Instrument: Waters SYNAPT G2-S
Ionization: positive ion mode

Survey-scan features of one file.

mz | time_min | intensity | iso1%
360.359 | 18.62 | 4.1e2 | -
342.095 | 18.62 | 3.1e2 | -
194.116 | 18.62 | 2.5e2 | -
312.358 | 18.62 | 2.2e2 | -
323.075 | 18.63 | 2.9e2 | -
327.074 | 18.63 | 2.5e2 | -
788.596 | 18.63 | 2.1e2 | -
125.985 | 18.63 | 2.7e2 | -
333.330 | 18.63 | 3.8e2 | -
309.203 | 18.64 | 3.4e2 | -
133.063 | 18.64 | 2.7e2 | -
623.274 | 18.64 | 2.3e2 | -
607.342 | 18.65 | 2.6e2 | -
593.122 | 18.65 | 2.8e2 | -
582.319 | 18.65 | 3.8e2 | -
576.093 | 18.66 | 3.4e2 | -
603.293 | 18.66 | 2.2e2 | -
136.060 | 18.66 | 3.8e2 | -
663.266 | 18.67 | 2.3e2 | 49
297.237 | 18.68 | 3.0e2 | -
531.400 | 18.68 | 4.0e2 | 51
167.992 | 18.68 | 3.5e2 | -
582.322 | 18.68 | 3.3e2 | -
133.928 | 18.68 | 4.2e2 | -
621.327 | 18.69 | 2.4e2 | 53
335.121 | 18.69 | 2.2e2 | -
619.266 | 18.69 | 2.2e2 | -
360.356 | 18.69 | 3.1e2 | -
277.212 | 18.69 | 2.6e2 | -
531.393 | 18.70 | 2.3e2 | -
621.319 | 18.70 | 3.0e2 | -
310.307 | 18.70 | 2.6e2 | -
576.095 | 18.70 | 2.4e2 | -
341.261 | 18.71 | 2.5e2 | -
149.022 | 18.71 | 2.4e2 | -
141.982 | 18.72 | 3.9e2 | -
324.284 | 18.72 | 2.3e2 | -
625.353 | 18.72 | 2.2e2 | -
313.210 | 18.72 | 2.2e2 | -
269.097 | 18.72 | 3.3e2 | -
118.064 | 18.72 | 2.4e2 | -
342.093 | 18.72 | 3.8e2 | -
99.968 | 18.72 | 2.3e2 | -
569.293 | 18.74 | 3.1e2 | -
496.414 | 18.74 | 3.1e2 | -
617.283 | 18.74 | 2.6e2 | -
603.295 | 18.74 | 2.3e2 | -
457.270 | 18.75 | 3.4e2 | -
96.960 | 18.75 | 3.3e2 | -
327.074 | 18.75 | 2.6e2 | -
598.329 | 18.75 | 4.4e2 | -
309.135 | 18.75 | 2.5e2 | -
569.296 | 18.75 | 2.8e2 | -
430.381 | 18.75 | 2.1e2 | -
125.985 | 18.76 | 2.9e2 | -
499.353 | 18.78 | 2.3e2 | -
607.348 | 18.79 | 2.1e2 | -
602.306 | 18.79 | 3.3e2 | -
333.331 | 18.79 | 2.8e2 | -
457.281 | 18.79 | 2.5e2 | -
264.060 | 18.80 | 3.8e2 | -
124.086 | 18.80 | 2.8e2 | -
228.229 | 18.80 | 2.7e2 | -
115.956 | 18.81 | 2.7e2 | -
595.305 | 18.81 | 2.7e2 | -
228.231 | 18.82 | 3.8e2 | -
570.468 | 18.82 | 2.9e2 | -
607.345 | 18.83 | 2.7e2 | -
581.327 | 18.84 | 3.3e2 | -
133.929 | 18.84 | 4.1e2 | -
105.033 | 18.85 | 2.3e2 | -
617.878 | 18.85 | 2.1e2 | -
602.299 | 18.85 | 4.3e2 | -
124.086 | 18.85 | 2.9e2 | -
621.323 | 18.86 | 2.3e2 | -
575.086 | 18.86 | 3.0e2 | -
235.168 | 18.87 | 2.9e2 | -
576.092 | 18.87 | 2.1e2 | -
135.925 | 18.88 | 2.6e2 | -
598.326 | 18.88 | 3.8e2 | -
458.275 | 18.88 | 2.2e2 | -
199.178 | 18.88 | 2.1e2 | -
688.511 | 18.89 | 3.1e2 | 47
136.061 | 18.89 | 2.3e2 | -
458.271 | 18.91 | 2.4e2 | -
582.314 | 18.91 | 2.2e2 | -
99.512 | 18.91 | 2.5e2 | -
264.059 | 18.91 | 2.2e2 | -
124.086 | 18.91 | 3.1e2 | -
473.192 | 18.91 | 2.2e2 | -
397.007 | 18.92 | 2.4e2 | -
644.489 | 18.92 | 3.6e2 | -
133.063 | 18.92 | 2.2e2 | -
575.090 | 18.93 | 3.3e2 | -
323.075 | 18.94 | 2.7e2 | -
133.930 | 18.94 | 3.3e2 | -
602.291 | 18.95 | 2.1e2 | -
472.191 | 18.95 | 4.6e2 | -
131.929 | 18.95 | 2.9e2 | -
125.985 | 18.96 | 2.4e2 | -
644.483 | 18.96 | 3.5e2 | -
600.453 | 18.96 | 2.1e2 | -
96.960 | 18.97 | 2.6e2 | -
531.401 | 18.97 | 2.2e2 | -
617.265 | 18.98 | 4.1e2 | -
217.103 | 18.98 | 2.1e2 | -
598.329 | 18.98 | 4.2e2 | -
254.244 | 18.98 | 2.3e2 | -
595.313 | 18.98 | 2.2e2 | -
581.308 | 19.02 | 3.5e2 | -
194.117 | 19.02 | 2.8e2 | -
617.260 | 19.03 | 3.4e2 | -
602.303 | 19.03 | 2.8e2 | -
125.985 | 19.03 | 2.6e2 | -
192.040 | 19.03 | 2.4e2 | -
607.343 | 19.04 | 3.3e2 | -
269.092 | 19.05 | 2.3e2 | -
323.079 | 19.05 | 2.7e2 | -
279.086 | 19.05 | 2.7e2 | -
598.327 | 19.05 | 2.5e2 | -
430.380 | 19.05 | 2.3e2 | -
269.096 | 19.06 | 4.0e2 | -
557.436 | 19.06 | 3.3e2 | -
171.148 | 19.06 | 3.3e2 | -
141.982 | 19.07 | 2.9e2 | -
592.122 | 19.08 | 2.5e2 | -
581.311 | 19.09 | 3.3e2 | -
575.095 | 19.09 | 3.2e2 | -
84.960 | 19.10 | 3.7e2 | -
602.304 | 19.10 | 2.4e2 | -
551.339 | 19.11 | 2.1e2 | -
617.268 | 19.11 | 2.6e2 | -
700.549 | 19.11 | 3.1e2 | -
360.356 | 19.11 | 2.7e2 | -
167.993 | 19.12 | 2.8e2 | -
581.307 | 19.12 | 2.5e2 | -
135.926 | 19.12 | 3.4e2 | -
103.954 | 19.12 | 2.3e2 | -
513.409 | 19.13 | 2.6e2 | -
556.428 | 19.14 | 2.9e2 | -
601.288 | 19.14 | 3.3e2 | -
513.415 | 19.14 | 3.3e2 | -
575.098 | 19.15 | 3.4e2 | 37
499.346 | 19.15 | 2.3e2 | -
540.438 | 19.15 | 2.9e2 | -
700.550 | 19.15 | 2.8e2 | -
592.118 | 19.15 | 2.3e2 | -
140.995 | 19.16 | 2.1e2 | -
133.929 | 19.16 | 4.3e2 | -
167.990 | 19.16 | 2.1e2 | -
531.399 | 19.17 | 2.8e2 | 24
360.360 | 19.17 | 3.5e2 | -
581.325 | 19.17 | 3.0e2 | -
279.088 | 19.17 | 2.7e2 | -
424.353 | 19.17 | 2.3e2 | -
407.328 | 19.18 | 3.2e2 | -
327.073 | 19.18 | 2.8e2 | -
602.296 | 19.18 | 2.8e2 | -
617.274 | 19.18 | 2.4e2 | 58
569.295 | 19.19 | 4.2e2 | -
451.356 | 19.19 | 3.1e2 | 35
469.390 | 19.19 | 2.5e2 | -
304.261 | 19.19 | 2.5e2 | -
408.335 | 19.19 | 2.5e2 | -
84.959 | 19.20 | 4.4e2 | -
499.347 | 19.20 | 2.3e2 | -
592.118 | 19.20 | 2.5e2 | 40
385.285 | 19.24 | 2.6e2 | -
512.413 | 19.24 | 2.3e2 | -
118.065 | 19.24 | 2.2e2 | -
151.095 | 19.25 | 3.0e2 | -
908.539 | 19.27 | 2.6e2 | -
280.260 | 19.28 | 2.9e2 | -
531.403 | 19.28 | 2.1e2 | -
327.074 | 19.28 | 2.2e2 | -
269.094 | 19.29 | 2.9e2 | -
136.061 | 19.29 | 2.3e2 | -
143.958 | 19.30 | 2.6e2 | -
133.062 | 19.30 | 2.2e2 | -
569.287 | 19.30 | 3.1e2 | -
333.330 | 19.31 | 2.6e2 | -
540.434 | 19.32 | 2.9e2 | -
402.351 | 19.32 | 2.4e2 | -
125.986 | 19.33 | 2.6e2 | -
581.314 | 19.33 | 4.0e2 | -
263.233 | 19.33 | 2.4e2 | -
325.206 | 19.34 | 2.2e2 | -
424.355 | 19.34 | 2.2e2 | -
133.930 | 19.34 | 2.2e2 | -
361.208 | 19.34 | 2.2e2 | -
277.212 | 19.35 | 2.6e2 | -
355.259 | 19.35 | 2.2e2 | -
575.090 | 19.36 | 3.4e2 | -
595.309 | 19.36 | 2.7e2 | -
598.326 | 19.36 | 2.4e2 | -
306.245 | 19.37 | 2.9e2 | -
163.146 | 19.37 | 2.2e2 | -
133.928 | 19.38 | 3.9e2 | -
468.382 | 19.38 | 2.4e2 | -
581.311 | 19.39 | 3.2e2 | -
315.263 | 19.39 | 2.8e2 | -
540.440 | 19.39 | 2.4e2 | -
279.088 | 19.39 | 3.5e2 | -
570.297 | 19.39 | 2.2e2 | -
194.115 | 19.40 | 2.2e2 | -
595.305 | 19.41 | 2.8e2 | -
575.095 | 19.42 | 3.0e2 | -
96.960 | 19.42 | 2.1e2 | -
519.898 | 19.43 | 2.4e2 | -
581.310 | 19.43 | 2.5e2 | -
656.521 | 19.46 | 4.5e2 | -
217.103 | 19.46 | 2.4e2 | -
401.335 | 19.46 | 2.1e2 | -
341.089 | 19.46 | 4.2e2 | -
601.299 | 19.46 | 3.8e2 | -
133.929 | 19.46 | 3.3e2 | -
499.351 | 19.46 | 2.9e2 | -
319.280 | 19.46 | 2.8e2 | -
592.120 | 19.47 | 2.9e2 | -
388.391 | 19.47 | 2.9e2 | -
407.329 | 19.47 | 2.4e2 | -
581.318 | 19.48 | 2.7e2 | -
584.468 | 19.48 | 2.3e2 | -
360.356 | 19.48 | 2.2e2 | -
271.096 | 19.49 | 3.6e2 | -
656.523 | 19.49 | 2.5e2 | -
732.435 | 19.49 | 2.4e2 | -
363.310 | 19.50 | 3.7e2 | -
595.310 | 19.50 | 2.8e2 | -
575.092 | 19.51 | 2.4e2 | -
149.059 | 19.51 | 2.3e2 | -
601.293 | 19.51 | 4.1e2 | -
388.394 | 19.52 | 2.4e2 | -
597.318 | 19.52 | 3.7e2 | -
171.149 | 19.53 | 2.7e2 | -
570.295 | 19.53 | 2.4e2 | -
519.397 | 19.53 | 4.7e2 | -
133.062 | 19.55 | 3.0e2 | -
480.218 | 19.55 | 3.6e2 | -
171.149 | 19.55 | 2.3e2 | -
510.885 | 19.55 | 3.0e2 | -
584.470 | 19.55 | 2.8e2 | -
184.034 | 19.56 | 2.2e2 | -
280.261 | 19.56 | 4.5e2 | -
598.331 | 19.57 | 2.5e2 | -
195.119 | 19.57 | 2.4e2 | -
581.315 | 19.57 | 2.2e2 | -
167.992 | 19.57 | 3.3e2 | -
365.246 | 19.58 | 3.1e2 | -
644.377 | 19.58 | 2.6e2 | -
388.387 | 19.58 | 3.3e2 | -
592.121 | 19.58 | 2.2e2 | -
644.386 | 19.59 | 2.7e2 | 54
668.563 | 19.59 | 2.3e2 | -
519.399 | 19.59 | 3.3e2 | -
347.236 | 19.59 | 2.5e2 | -
612.490 | 19.59 | 2.3e2 | 55
235.165 | 19.59 | 2.2e2 | -
365.249 | 19.59 | 3.4e2 | -
575.093 | 19.60 | 3.2e2 | -
279.093 | 19.60 | 4.6e2 | -
621.327 | 19.60 | 3.2e2 | -
135.925 | 19.60 | 2.8e2 | -
601.298 | 19.60 | 2.5e2 | -
171.147 | 19.60 | 3.2e2 | -
732.431 | 19.61 | 2.1e2 | -
667.544 | 19.61 | 3.2e2 | -
125.986 | 19.61 | 2.1e2 | -
271.097 | 19.61 | 3.3e2 | -
387.229 | 19.61 | 3.2e2 | -
597.331 | 19.61 | 2.4e2 | -
613.497 | 19.62 | 2.3e2 | -
575.099 | 19.62 | 2.9e2 | -
300.287 | 19.63 | 4.4e2 | -
519.895 | 19.63 | 2.3e2 | -
584.471 | 19.63 | 2.4e2 | -
595.308 | 19.63 | 2.3e2 | -
510.886 | 19.65 | 2.7e2 | -
388.391 | 19.65 | 3.0e2 | -
133.929 | 19.66 | 3.6e2 | -
304.296 | 19.66 | 2.7e2 | -
100.956 | 19.69 | 3.4e2 | -
607.349 | 19.69 | 2.5e2 | -
611.347 | 19.69 | 2.3e2 | -
619.310 | 19.69 | 2.1e2 | -
621.325 | 19.70 | 2.3e2 | -
580.315 | 19.70 | 4.4e2 | -
388.389 | 19.70 | 3.1e2 | -
499.350 | 19.70 | 2.5e2 | -
271.093 | 19.70 | 2.3e2 | -
151.095 | 19.70 | 2.3e2 | -
612.495 | 19.71 | 4.4e2 | -
568.467 | 19.73 | 3.2e2 | -
271.091 | 19.73 | 2.7e2 | -
333.331 | 19.74 | 3.2e2 | -
312.358 | 19.75 | 2.4e2 | -
382.438 | 19.75 | 3.0e2 | -
600.360 | 19.75 | 2.3e2 | -
466.524 | 19.75 | 3.7e2 | -
167.992 | 19.76 | 2.8e2 | -
480.215 | 19.76 | 2.8e2 | -
581.317 | 19.76 | 2.2e2 | -
580.318 | 19.77 | 3.4e2 | -
668.556 | 19.77 | 2.4e2 | -
592.122 | 19.77 | 3.3e2 | -
360.354 | 19.77 | 2.2e2 | -
488.186 | 19.77 | 3.8e2 | -
377.248 | 19.77 | 2.8e2 | -
430.382 | 19.77 | 2.8e2 | -
163.076 | 19.78 | 2.4e2 | -
598.333 | 19.78 | 2.3e2 | -
235.165 | 19.78 | 2.5e2 | -
611.348 | 19.78 | 2.8e2 | -
480.220 | 19.78 | 2.7e2 | -
519.399 | 19.79 | 3.3e2 | -
575.089 | 19.79 | 2.5e2 | -
595.302 | 19.79 | 2.2e2 | -
360.359 | 19.80 | 2.3e2 | -
84.959 | 19.80 | 2.1e2 | -
519.391 | 19.81 | 2.9e2 | -
584.464 | 19.82 | 2.2e2 | -
438.315 | 19.82 | 4.1e2 | -
341.089 | 19.82 | 2.5e2 | -
575.097 | 19.82 | 3.5e2 | -
519.900 | 19.83 | 2.6e2 | -
388.387 | 19.84 | 2.6e2 | -
280.094 | 19.84 | 2.6e2 | -
360.359 | 19.84 | 3.2e2 | -
371.287 | 19.85 | 3.2e2 | -
592.122 | 19.85 | 2.3e2 | -
371.290 | 19.85 | 2.2e2 | -
581.319 | 19.85 | 2.5e2 | -
510.883 | 19.86 | 3.7e2 | 36
597.316 | 19.86 | 3.5e2 | -
466.528 | 19.86 | 3.6e2 | 33
171.147 | 19.86 | 3.4e2 | -
411.283 | 19.86 | 2.6e2 | -
304.296 | 19.87 | 2.5e2 | -
621.323 | 19.88 | 2.2e2 | -
525.366 | 19.88 | 2.1e2 | -
519.401 | 19.91 | 2.7e2 | -
270.099 | 19.92 | 4.3e2 | -
335.120 | 19.92 | 2.9e2 | -
570.292 | 19.92 | 2.5e2 | -
336.247 | 19.92 | 2.4e2 | -
340.317 | 19.92 | 2.2e2 | -
471.321 | 19.92 | 2.2e2 | -
159.115 | 19.92 | 2.2e2 | -
133.063 | 19.92 | 2.9e2 | -
580.323 | 19.92 | 2.2e2 | -
333.330 | 19.92 | 3.3e2 | -
135.925 | 19.92 | 2.7e2 | -
592.121 | 19.92 | 2.3e2 | -
314.264 | 19.94 | 4.7e2 | -
595.309 | 19.95 | 2.6e2 | -
399.246 | 19.95 | 2.2e2 | -
524.448 | 19.96 | 4.6e2 | -
466.527 | 19.96 | 4.5e2 | -
327.248 | 19.96 | 3.4e2 | -
612.338 | 19.96 | 2.7e2 | -
341.086 | 19.97 | 2.5e2 | -
279.228 | 19.98 | 2.1e2 | -
595.312 | 19.99 | 2.5e2 | -
541.262 | 19.99 | 2.2e2 | -
84.959 | 19.99 | 2.5e2 | -
513.359 | 19.99 | 2.4e2 | -
133.064 | 20.00 | 2.5e2 | -
575.097 | 20.00 | 2.4e2 | -
355.281 | 20.00 | 3.0e2 | -
136.060 | 20.00 | 2.5e2 | -
598.321 | 20.01 | 2.5e2 | -
466.533 | 20.01 | 2.1e2 | -
569.286 | 20.02 | 2.4e2 | -
360.359 | 20.02 | 2.5e2 | -
519.400 | 20.02 | 2.2e2 | -
633.322 | 20.03 | 3.1e2 | -
575.093 | 20.04 | 3.5e2 | -
598.331 | 20.04 | 2.5e2 | -
595.308 | 20.05 | 4.0e2 | -
341.088 | 20.05 | 2.7e2 | -
513.364 | 20.05 | 3.0e2 | 30
279.090 | 20.07 | 4.6e2 | -
570.296 | 20.08 | 2.2e2 | -
471.316 | 20.08 | 2.2e2 | -
519.399 | 20.08 | 2.2e2 | -
355.279 | 20.09 | 3.4e2 | -
438.318 | 20.10 | 4.1e2 | -
465.959 | 20.10 | 2.2e2 | -
103.955 | 20.14 | 2.4e2 | -
263.234 | 20.14 | 3.1e2 | -
499.352 | 20.15 | 2.9e2 | -
133.063 | 20.15 | 2.9e2 | -
621.328 | 20.15 | 2.8e2 | -
118.065 | 20.15 | 2.1e2 | -
333.330 | 20.15 | 4.1e2 | -
377.260 | 20.15 | 4.3e2 | -
151.096 | 20.15 | 3.2e2 | -
514.369 | 20.15 | 2.6e2 | -
525.450 | 20.15 | 2.5e2 | -
633.329 | 20.15 | 2.2e2 | -
